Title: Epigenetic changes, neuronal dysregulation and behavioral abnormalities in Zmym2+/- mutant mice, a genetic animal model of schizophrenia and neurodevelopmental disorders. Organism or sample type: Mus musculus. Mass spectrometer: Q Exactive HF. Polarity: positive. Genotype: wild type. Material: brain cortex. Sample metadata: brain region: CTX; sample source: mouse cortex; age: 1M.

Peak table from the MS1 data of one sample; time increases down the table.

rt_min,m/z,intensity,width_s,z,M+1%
7.90,130.050,1.2e6,1,-,-
7.91,150.113,9.0e5,1,1,7
7.91,520.340,2.9e5,5,-,-
7.91,164.128,2.4e6,3,1,7
7.91,198.186,1.5e6,5,-,-
7.91,315.059,3.8e5,4,-,-
7.91,255.098,3.1e5,6,1,12
7.92,118.087,1.1e6,4,1,6
7.92,84.044,5.6e5,2,-,-
7.92,90.055,2.5e6,1,-,-
7.92,165.967,1.0e6,1,-,-
7.92,277.103,1.0e6,5,1,13
7.92,150.113,9.6e5,2,1,6
7.92,188.069,5.2e5,4,-,-
7.93,498.346,1.1e6,5,1,13
7.93,146.118,1.6e6,1,-,-
7.94,618.257,1.7e6,5,1,28
7.94,198.186,1.4e6,1,-,-
7.95,165.967,2.6e6,3,1,3
7.95,518.322,5.8e5,5,1,28
7.95,661.300,3.5e5,3,1,31
7.95,86.060,1.7e6,4,-,-
7.95,114.067,1.0e6,5,-,-
7.96,87.044,1.6e6,1,-,-
7.96,130.050,1.2e6,3,-,-
7.96,120.066,4.0e5,7,-,-
7.96,149.993,3.0e5,4,-,-
7.97,102.128,1.6e6,3,-,-
7.97,734.570,4.1e5,16,-,-
7.97,246.170,1.1e6,5,1,13
7.97,384.003,7.1e5,5,1,15
7.97,88.039,3.5e5,2,-,-
7.97,103.087,3.0e5,5,-,-
7.98,114.067,1.1e6,1,-,-
7.98,760.585,7.8e5,16,-,-
7.98,231.116,4.7e5,80,-,-
7.98,120.102,4.7e5,2,-,-
7.98,124.087,1.7e6,3,-,-
7.98,494.325,5.0e5,4,1,25
7.98,87.044,2.3e6,4,-,-
